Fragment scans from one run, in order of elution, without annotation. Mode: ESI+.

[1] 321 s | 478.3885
88.114	999
478.385	917
88.077	135

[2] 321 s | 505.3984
505.404	999
59.063	334
115.088	58
488.358	41
100.112	30
445.379	20

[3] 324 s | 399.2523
399.247	999
299.158	428
338.972	212
199.072	186
381.309	116
143.069	62
100.117	59
370.247	57
88.116	35
59.068	29

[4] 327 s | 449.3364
449.339	999
59.063	531
350.341	187
431.391	42
431.372	26
150.028	15

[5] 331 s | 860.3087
843.469	999
860.315	527
842.597	232
518.490	126
787.399	97
816.506	87
624.514	80
413.267	78
470.329	66
787.430	60

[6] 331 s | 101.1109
101.113	999
84.090	290
56.061	227
59.064	223
55.057	139
83.087	35
60.050	10
57.073	9
53.046	9

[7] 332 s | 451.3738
352.361	999
451.375	450
391.329	104
409.331	76
59.064	71
179.108	50
100.114	49
352.186	42
151.077	35
321.239	34

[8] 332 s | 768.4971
768.495	999
709.421	191
184.073	162
585.440	22
162.958	16
310.314	15
627.515	11
279.096	10
766.106	8
547.471	8

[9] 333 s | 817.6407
730.537	999
184.073	121
817.642	81
219.174	22

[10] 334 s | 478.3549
88.114	999
88.076	125

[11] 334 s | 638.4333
638.429	999
621.308	256
88.113	230
509.184	49
565.246	38
551.325	19
88.077	18
453.120	13
495.269	12
335.178	10

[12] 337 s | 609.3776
609.381	999
59.063	123
442.341	26
317.097	11
491.385	9
102.128	5

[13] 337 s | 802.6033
219.173	999
220.176	682
785.525	454
729.464	106
203.143	71
743.459	52
619.467	52
799.993	28
204.146	28
673.401	24

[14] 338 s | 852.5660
793.477	999
669.486	960
69.048	60
647.497	55
184.073	48
834.596	42

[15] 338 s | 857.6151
756.552	999
184.073	147
757.557	103
758.558	91

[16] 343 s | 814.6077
756.553	999
814.603	242
184.073	124
755.460	27
631.468	24

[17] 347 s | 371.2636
371.265	999
362.252	174
162.948	149
264.268	131
222.023	120
362.269	116
118.920	68
239.144	50
129.054	47
354.188	35

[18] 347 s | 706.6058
184.074	999
185.077	437
186.078	377
688.577	57
187.081	48
125.001	29
704.336	20

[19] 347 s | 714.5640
703.574	999
666.480	429
184.073	363
542.490	222
573.482	136
704.585	106
520.510	28
543.494	21

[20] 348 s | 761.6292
703.576	999
184.073	242
761.625	211

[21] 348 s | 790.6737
703.575	999
184.073	333
607.468	138
731.462	115
782.567	95
783.573	64
780.550	63
781.558	62
756.555	48
757.557	34

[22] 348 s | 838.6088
780.555	999
838.603	238
184.073	121

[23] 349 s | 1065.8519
703.573	999
725.557	620
1065.848	340
184.073	131
666.479	82
726.563	79
704.593	42
542.493	24
886.639	23

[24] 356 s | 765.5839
624.506	999
184.073	248
707.544	104
623.503	73
751.572	72
752.577	57
337.275	47
338.279	47
185.077	36
580.534	26

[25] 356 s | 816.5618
816.556	999
729.589	139
757.474	107
633.483	100
184.073	71
758.560	67
604.539	19
603.536	18
611.502	11
804.552	9

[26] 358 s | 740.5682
740.559	999
599.504	422
184.073	105
681.504	61
729.591	40
557.508	40
568.503	10
692.490	10
725.557	9

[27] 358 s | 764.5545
764.543	999
623.503	560
184.073	120
337.272	47
579.536	22
706.594	21

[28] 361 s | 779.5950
779.601	999
184.073	404
733.558	269
734.559	231
732.547	129
735.562	60
752.575	51
729.587	48
751.567	46
185.077	41

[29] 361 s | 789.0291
789.037	999
603.533	234
604.532	101
184.074	84
478.329	76
648.535	67
550.333	41
660.919	41
479.334	40
476.312	40

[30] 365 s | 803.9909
783.574	999
184.073	731
782.570	730
784.574	457
745.473	148
621.484	145
185.076	88
758.561	39
621.505	26
758.582	22

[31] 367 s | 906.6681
629.550	999
889.580	132

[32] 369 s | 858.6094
759.573	999
758.567	379
858.598	206
184.073	149

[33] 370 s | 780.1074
759.571	999
758.567	627
184.073	524
721.472	517
760.573	511
597.482	401
575.503	96
185.076	66
146.981	37

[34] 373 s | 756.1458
184.073	999
185.079	91
753.579	42
124.999	37
754.154	23
575.505	20

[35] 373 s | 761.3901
184.073	999
185.076	440
186.078	319
759.148	47
187.081	40
125.000	27

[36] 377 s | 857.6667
758.568	999
784.580	237
184.073	133
219.173	104
275.237	54
808.583	43
798.510	35
674.510	30
806.563	27
785.591	26

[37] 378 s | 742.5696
601.509	999
600.505	160
599.500	108
184.073	52
314.277	49
313.273	39
315.278	27

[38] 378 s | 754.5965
599.497	999
184.073	758
582.544	166
695.450	79
313.271	75
613.504	74
581.515	72
580.520	72
580.551	63
695.534	59

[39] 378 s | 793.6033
784.585	999
785.587	962
184.073	349
786.589	74
185.075	52
652.528	31

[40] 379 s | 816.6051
758.570	999
184.073	232
631.556	28

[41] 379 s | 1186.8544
806.572	999
784.586	824
1186.843	794
808.579	423
780.561	342
807.569	274
785.587	271
830.569	217
746.586	211
184.072	118

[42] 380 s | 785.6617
184.073	999
185.076	416
783.083	172
125.000	99
86.098	42
184.961	33
602.521	27
497.344	25

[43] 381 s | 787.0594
184.074	999
185.077	290
186.078	128
125.001	43

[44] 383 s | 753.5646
581.541	999
580.536	177
579.533	148
694.510	124
570.523	83

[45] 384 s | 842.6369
784.585	999
842.635	223
184.074	114

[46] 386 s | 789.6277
731.606	999
730.487	671
184.073	261
606.496	115
729.485	57
784.590	42
772.591	28
604.543	27
185.075	23
584.514	22

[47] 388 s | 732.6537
184.073	999
185.076	438
714.598	144
125.000	65
730.266	54
86.098	26

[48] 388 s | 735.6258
184.073	999
185.076	349
733.228	60
125.000	46
497.344	21

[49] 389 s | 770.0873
184.074	999
185.075	194
754.591	123
186.077	102
756.557	87
727.467	68
753.596	60
732.599	56
757.572	48
766.557	42

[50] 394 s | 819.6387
761.588	999
184.074	484
760.587	93
185.076	70

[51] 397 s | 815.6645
759.571	999
184.073	463
758.572	101
757.624	81
185.078	49
630.550	49
760.578	27
451.327	25

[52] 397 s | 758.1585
184.074	999
185.076	74
125.000	28
740.618	20

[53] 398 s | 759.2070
184.074	999
185.076	212
186.078	43
125.000	27

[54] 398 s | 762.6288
184.073	999
185.076	556
186.078	306
760.155	96
125.000	67
86.099	26

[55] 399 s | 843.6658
835.603	999
834.599	991
760.583	621
184.073	251
836.603	81

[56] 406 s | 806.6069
786.600	999
184.073	626

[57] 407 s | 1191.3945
786.597	999
810.597	505
787.603	200
809.586	190
808.581	184
1191.389	136
184.073	99
811.593	35
788.607	34

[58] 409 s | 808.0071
787.602	999
786.599	942
184.073	628
788.605	503
749.506	319
625.517	217
185.075	67
603.532	64
146.981	24

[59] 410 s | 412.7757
319.193	999
412.776	344
323.224	85
163.015	36
86.099	27

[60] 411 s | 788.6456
184.073	999
185.076	547
186.077	273
786.086	112
125.000	54

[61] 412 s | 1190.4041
808.582	999
786.600	903
787.595	146
809.593	98
184.073	88
749.504	82
774.581	47
810.597	40
782.584	38
812.622	37

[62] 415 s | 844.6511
786.601	999
844.647	295
184.074	107
745.573	26

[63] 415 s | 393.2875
149.023	999
150.026	941
393.291	823
151.029	552
168.037	139
167.031	105
280.162	96
281.163	93
169.037	84
71.088	76

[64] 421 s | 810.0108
184.073	999
750.502	44
124.999	38
785.570	37
626.507	33
791.662	27
750.465	26
807.557	22
806.569	22

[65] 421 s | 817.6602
759.633	999
761.591	705
758.518	517
184.074	463
634.527	98
760.586	78
185.076	68
186.079	46
812.614	39
814.635	37

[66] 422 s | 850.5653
850.575	999
763.605	208
791.499	139
184.073	95
794.602	64
790.504	50
768.587	35
762.602	29
667.510	14
792.608	8

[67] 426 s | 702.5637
339.289	999
364.262	463
561.521	342
313.273	174
390.276	80
462.298	75
311.259	41
684.530	41
266.284	38
279.267	35

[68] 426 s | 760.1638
184.074	999
185.076	86
125.000	28
742.628	25

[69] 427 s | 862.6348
862.626	999
763.601	654
762.597	311
184.073	159
818.533	19
803.533	17

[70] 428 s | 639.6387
639.635	999
534.523	481
88.113	284
552.543	160
264.268	158
540.529	96
622.315	79
516.516	61
552.518	59
282.280	50

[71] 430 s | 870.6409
812.618	999
870.635	601
184.073	135

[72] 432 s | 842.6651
842.657	999
786.596	459
184.073	135
784.569	18

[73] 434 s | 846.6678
788.614	999
184.073	221

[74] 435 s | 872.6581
872.652	999
785.649	261
814.629	235
184.073	180
789.619	44
439.268	9
833.646	8
813.671	7

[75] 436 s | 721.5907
580.537	999
579.534	103

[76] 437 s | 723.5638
582.542	999
723.562	888
580.537	303
581.537	158
608.563	23
429.375	22
705.587	22

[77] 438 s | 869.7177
811.667	999
184.073	176
813.622	66
811.596	27
782.568	24

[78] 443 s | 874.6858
184.074	999
816.634	952
815.624	82
773.653	59
787.604	53

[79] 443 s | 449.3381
449.336	999
59.063	557
419.312	512
350.341	102
410.306	76
162.947	67
250.253	43
419.814	41
420.319	36
222.018	22

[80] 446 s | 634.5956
634.598	999
599.506	650
313.276	597
617.514	551
337.275	383
339.290	264
239.150	188
335.261	120
361.271	94
287.241	84

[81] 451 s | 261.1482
98.976	999
201.068	691
141.005	336
99.984	260
140.004	230
159.999	164
160.036	164
159.069	164
141.043	154
54.989	144

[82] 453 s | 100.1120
55.058	999
83.087	770
100.114	676
53.042	47

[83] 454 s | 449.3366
449.341	999
59.063	574
419.312	240
350.342	124
410.306	55
262.254	24
162.947	23
350.362	22
420.317	20
184.068	20

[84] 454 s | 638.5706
638.564	999
603.524	881
339.284	304
338.279	288
340.292	277
341.297	250
621.540	185
337.278	138
621.320	95
509.182	70

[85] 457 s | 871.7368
813.683	999
871.737	159
184.073	148

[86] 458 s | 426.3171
426.319	999
417.317	172
162.947	121
264.268	107
222.023	20
184.073	16
136.930	15
307.211	14
86.094	14
118.919	10

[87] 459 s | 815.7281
184.073	999
185.076	436
186.078	167
797.679	116
813.079	65
125.000	30

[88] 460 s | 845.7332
787.668	999
184.073	172

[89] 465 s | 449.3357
449.337	999
59.063	717
350.340	158
419.329	52

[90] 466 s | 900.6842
900.682	999
813.683	140
184.073	108
842.657	19

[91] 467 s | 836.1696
776.593	999
652.599	772
777.594	487
653.604	258
836.167	256

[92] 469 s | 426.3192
426.320	999
100.113	166
162.944	104
417.309	99
262.253	92
184.072	62
222.018	59
409.300	54
88.116	53
118.921	47

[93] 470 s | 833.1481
833.158	999
803.620	60
816.701	53
184.075	38
361.272	35
815.696	33
830.005	30
612.612	25
830.983	25
827.683	22

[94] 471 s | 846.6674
788.615	999
787.561	444
184.073	201
661.604	157
663.568	83
661.629	81
369.352	58
788.704	53
759.612	50
758.577	37

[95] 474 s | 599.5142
599.513	999
59.063	245
314.275	23

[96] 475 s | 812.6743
801.682	999
184.073	621
794.676	278
764.590	237
640.597	133
632.626	106
627.532	61
802.691	54
185.077	34
614.608	30

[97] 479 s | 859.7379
801.682	999
184.072	258
758.569	165
644.532	72
772.602	59
772.554	49
799.482	40
799.646	40
764.511	39
829.610	31

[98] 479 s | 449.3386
449.338	999
59.063	584
350.341	243
420.323	26
100.113	15

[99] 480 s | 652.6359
652.630	999
634.615	134
643.524	85
59.063	73
535.529	34
617.552	31
261.118	24
617.530	21
599.612	21
576.575	20

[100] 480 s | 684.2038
684.201	999
429.087	269
341.017	177
355.069	110
221.084	45
281.051	33
207.031	28
400.983	26
266.997	20
147.066	14

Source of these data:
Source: Homo sapiens
This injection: material: plasma; treatment: peak exercise; method: reversed-phase LC-MS, positive mode, QTOF; clinical group: scleroderma with PAH
Study: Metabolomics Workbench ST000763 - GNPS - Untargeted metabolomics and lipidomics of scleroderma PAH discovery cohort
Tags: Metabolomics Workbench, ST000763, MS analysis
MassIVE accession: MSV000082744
